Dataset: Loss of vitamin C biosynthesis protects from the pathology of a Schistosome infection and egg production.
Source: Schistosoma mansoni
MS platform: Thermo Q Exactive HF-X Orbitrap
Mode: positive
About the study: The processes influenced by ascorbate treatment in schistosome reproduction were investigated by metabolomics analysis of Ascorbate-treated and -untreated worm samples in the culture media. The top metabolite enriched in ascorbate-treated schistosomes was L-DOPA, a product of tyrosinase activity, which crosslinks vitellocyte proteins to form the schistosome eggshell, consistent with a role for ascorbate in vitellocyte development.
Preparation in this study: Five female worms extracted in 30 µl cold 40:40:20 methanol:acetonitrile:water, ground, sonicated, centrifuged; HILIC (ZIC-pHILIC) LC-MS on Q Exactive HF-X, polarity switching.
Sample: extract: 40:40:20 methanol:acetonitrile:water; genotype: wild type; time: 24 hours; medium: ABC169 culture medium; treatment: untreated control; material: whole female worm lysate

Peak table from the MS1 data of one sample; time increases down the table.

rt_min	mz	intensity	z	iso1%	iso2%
10.42	228.231	7.7e4	-	-	-
10.42	145.133	6.1e4	-	-	-
10.44	187.000	5.3e5	-	-	-
10.44	212.100	2.7e5	-	-	-
10.44	140.994	1.8e5	-	-	-
10.44	398.809	1.5e5	-	-	-
10.44	170.095	6.2e4	-	-	-
10.46	158.912	4.6e5	-	-	-
10.46	257.932	1.7e5	-	-	-
10.46	252.976	1.2e5	-	-	-
10.46	183.965	1.1e5	-	-	-
10.46	137.983	8.3e4	-	-	-
10.48	142.938	7.9e5	-	-	-
10.48	144.982	7.0e5	-	-	-
10.48	278.861	3.8e5	-	-	-
10.48	294.834	2.3e5	-	-	-
10.48	262.200	2.2e5	-	-	-
10.48	174.886	1.7e5	-	-	-
10.48	284.221	8.0e4	-	-	-
10.48	391.283	7.1e4	-	-	-
10.48	518.759	5.9e4	-	-	-
10.48	810.598	5.2e4	-	-	-
10.48	139.050	4.6e4	-	-	-
10.50	263.087	1.2e6	1	10	-
10.50	106.086	4.3e5	-	-	-
10.50	212.089	3.6e5	1	17	-
10.50	148.096	8.0e4	-	-	-
10.50	167.081	7.7e4	-	-	-
10.50	154.044	7.5e4	-	-	-
10.50	920.823	7.1e4	-	-	-
10.50	72.044	6.6e4	-	-	-
10.50	200.128	6.2e4	-	-	-
10.50	212.114	6.1e4	-	-	-
10.50	217.081	4.6e4	-	-	-
10.52	160.060	2.3e5	-	-	-
10.52	159.076	8.4e4	-	-	-
10.52	157.097	7.2e4	-	-	-
10.52	284.052	7.0e4	-	-	-
10.52	132.076	6.7e4	-	-	-
10.54	606.082	5.3e5	-	-	-
